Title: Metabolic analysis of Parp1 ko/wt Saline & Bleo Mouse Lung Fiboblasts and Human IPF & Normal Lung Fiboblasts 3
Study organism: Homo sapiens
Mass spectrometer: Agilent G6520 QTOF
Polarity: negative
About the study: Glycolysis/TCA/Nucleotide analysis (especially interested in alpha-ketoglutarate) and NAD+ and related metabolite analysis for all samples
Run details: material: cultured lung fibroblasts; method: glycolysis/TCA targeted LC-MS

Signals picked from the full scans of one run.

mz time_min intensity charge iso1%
151.051 32.55 7.4e2 - -
757.985 32.55 7.3e2 - -
345.087 32.56 7.0e2 - -
982.285 32.56 6.9e2 - -
263.051 32.58 1.3e3 - -
121.036 32.58 1.2e3 - -
1007.993 32.58 1.0e3 - -
183.007 32.58 7.7e2 - -
1062.017 32.60 1.3e3 - -
177.041 32.60 1.0e3 - -
253.217 32.61 1.2e3 - -
757.972 32.61 5.8e2 - -
249.975 32.65 7.2e2 - -
279.230 32.66 7.2e2 - -
250.039 32.66 5.8e2 - -
174.989 32.68 8.2e2 - -
271.085 32.68 7.0e2 - -
209.066 32.68 5.8e2 - -
469.939 32.70 6.0e2 - -
299.003 32.71 7.8e2 - -
223.019 32.73 7.1e2 - -
208.071 32.75 1.4e3 - -
884.005 32.75 8.1e2 - -
177.037 32.75 7.4e2 - -
709.942 32.75 7.0e2 - -
151.054 32.76 1.2e3 - -
129.091 32.76 8.2e2 - -
357.931 32.76 8.0e2 - -
984.996 32.76 7.6e2 - -
269.245 32.76 7.5e2 - -
593.971 32.76 7.5e2 - -
469.946 32.76 6.8e2 - -
1092.134 32.76 6.3e2 - -
1005.009 32.76 5.8e2 - -
316.062 32.76 5.8e2 - -
435.082 32.78 9.3e2 - -
227.201 32.80 1.7e3 - -
211.063 32.80 6.0e2 - -
969.001 32.81 7.9e2 - -
174.952 32.81 6.7e2 - -
347.009 32.83 1.0e3 - -
174.990 32.83 9.8e2 - -
151.050 32.83 9.4e2 - -
209.069 32.83 7.3e2 - -
387.012 32.83 7.0e2 - -
757.972 32.83 5.9e2 - -
235.180 32.85 1.3e3 - -
828.988 32.85 7.8e2 - -
994.027 32.85 6.9e2 - -
142.020 32.86 6.8e2 - -
724.489 32.90 7.3e2 - -
299.000 32.91 1.0e3 - -
417.069 32.93 7.7e2 - -
481.958 32.93 7.6e2 - -
347.005 32.93 7.4e2 - -
262.060 32.95 7.2e2 - -
171.101 32.95 7.1e2 - -
174.955 32.96 6.3e2 - -
305.020 32.98 1.0e3 - -
345.086 32.98 6.7e2 - -
209.933 32.98 6.5e2 - -
293.180 33.00 7.6e2 - -
279.232 33.00 7.0e2 - -
209.069 33.03 6.6e2 - -
176.988 33.05 1.2e3 - -
311.167 33.05 9.4e2 - -
151.054 33.05 8.4e2 - -
269.247 33.05 7.3e2 - -
345.012 33.05 6.6e2 - -
316.061 33.06 5.8e2 - -
312.907 33.08 8.7e2 - -
271.157 33.08 6.0e2 - -
281.248 33.10 1.6e3 - -
423.088 33.10 9.2e2 - -
796.025 33.10 7.9e2 - -
118.973 33.10 6.2e2 - -
329.090 33.10 6.1e2 - -
757.981 33.10 5.9e2 - -
177.033 33.11 8.8e2 - -
332.914 33.11 6.1e2 - -
199.169 33.15 7.3e2 - -
274.051 33.16 1.2e3 - -
177.042 33.16 6.1e2 - -
130.995 33.16 5.7e2 - -
136.891 33.20 1.2e3 - -
298.999 33.21 6.9e2 - -
181.002 33.23 6.2e2 - -
116.072 33.23 6.0e2 - -
223.019 33.25 6.7e2 - -
345.089 33.25 6.1e2 - -
171.101 33.26 9.5e2 - -
250.036 33.26 6.4e2 - -
121.033 33.28 1.1e3 - -
271.082 33.33 6.4e2 - -
286.102 33.33 6.0e2 - -
330.920 33.35 9.4e2 - -
253.215 33.35 8.2e2 - -
209.068 33.35 6.6e2 - -
897.013 33.36 6.6e2 - -
263.051 33.38 1.1e3 - -
288.910 33.38 6.6e2 - -
1080.007 33.38 6.3e2 - -
152.935 33.38 6.3e2 - -
303.229 33.38 5.8e2 - -
345.084 33.40 9.7e2 - -
339.028 33.40 7.0e2 - -
332.916 33.40 6.1e2 - -
177.040 33.41 7.7e2 - -
210.929 33.46 1.5e3 - -
211.063 33.46 6.0e2 - -
293.177 33.48 7.9e2 - -
725.517 33.48 7.1e2 - -
316.058 33.48 6.2e2 - -
1008.003 33.53 8.7e2 1 44
286.911 33.56 9.4e2 - -
994.035 33.58 6.8e2 - -
693.970 33.60 1.5e3 - -
1046.006 33.60 9.4e2 - -
113.022 33.60 6.6e2 - -
858.975 33.60 6.2e2 - -
469.945 33.60 5.9e2 - -
715.970 33.61 1.1e3 - -
305.018 33.61 1.0e3 - -
347.007 33.61 9.6e2 - -
269.247 33.61 7.7e2 - -
242.175 33.61 7.4e2 - -
725.526 33.61 6.4e2 1 63
989.005 33.61 6.1e2 - -
417.076 33.68 8.7e2 - -
423.089 33.70 5.8e2 - -
235.179 33.71 1.5e3 - -
271.084 33.71 8.1e2 - -
427.010 33.71 7.0e2 - -
968.993 33.71 5.9e2 - -
978.976 33.73 1.1e3 - -
151.053 33.73 1.0e3 - -
150.933 33.73 8.8e2 - -
113.020 33.73 7.2e2 - -
909.995 33.73 6.7e2 - -
1177.237 33.73 6.2e2 - -
325.182 33.73 6.0e2 - -
314.909 33.75 5.7e2 - -
305.249 33.76 6.6e2 - -
177.039 33.78 6.8e2 - -
284.267 33.80 1.8e3 - -
807.992 33.80 1.7e3 - -
325.020 33.80 7.6e2 - -
299.003 33.80 7.4e2 - -
593.978 33.80 6.5e2 - -
250.037 33.80 6.0e2 - -
435.081 33.81 1.0e3 - -
325.013 33.81 7.3e2 - -
330.916 33.81 6.6e2 - -
1005.009 33.81 5.8e2 - -
195.034 33.81 5.8e2 - -
183.004 33.83 7.9e2 - -
339.026 33.83 6.0e2 - -
253.216 33.85 1.4e3 - -
387.012 33.85 6.6e2 - -
209.069 33.86 6.0e2 - -
316.060 33.86 6.0e2 - -
305.018 33.88 1.1e3 - -
1080.009 33.88 6.6e2 - -
312.906 33.88 6.3e2 - -
345.087 33.90 8.3e2 - -
330.920 33.93 7.9e2 - -
94.924 33.93 7.3e2 - -
994.018 33.93 6.8e2 - -
208.069 33.95 1.2e3 - -
171.101 33.95 9.3e2 - -
985.000 33.95 6.6e2 - -
113.022 34.00 6.0e2 - -
330.916 34.01 9.6e2 - -
299.003 34.01 8.6e2 - -
305.245 34.01 6.3e2 - -
417.075 34.01 6.0e2 - -
724.491 34.01 5.9e2 - -
173.955 34.03 7.0e2 - -
121.032 34.08 1.2e3 - -
269.246 34.08 8.3e2 - -
994.033 34.08 6.6e2 - -
223.022 34.10 8.3e2 - -
250.039 34.10 5.8e2 - -
129.092 34.15 6.2e2 - -
1007.998 34.16 1.0e3 - -
199.170 34.16 7.5e2 - -
279.228 34.18 5.8e2 - -
241.218 34.20 1.4e3 - -
417.070 34.20 7.4e2 - -
303.232 34.20 7.0e2 - -
330.919 34.25 8.4e2 - -
209.932 34.25 6.0e2 - -
174.990 34.26 9.6e2 - -
347.008 34.26 8.5e2 - -
151.053 34.26 7.7e2 - -
325.015 34.26 7.1e2 - -
174.954 34.26 6.6e2 - -
286.102 34.26 6.0e2 - -
969.001 34.28 7.7e2 - -
225.078 34.28 6.0e2 - -
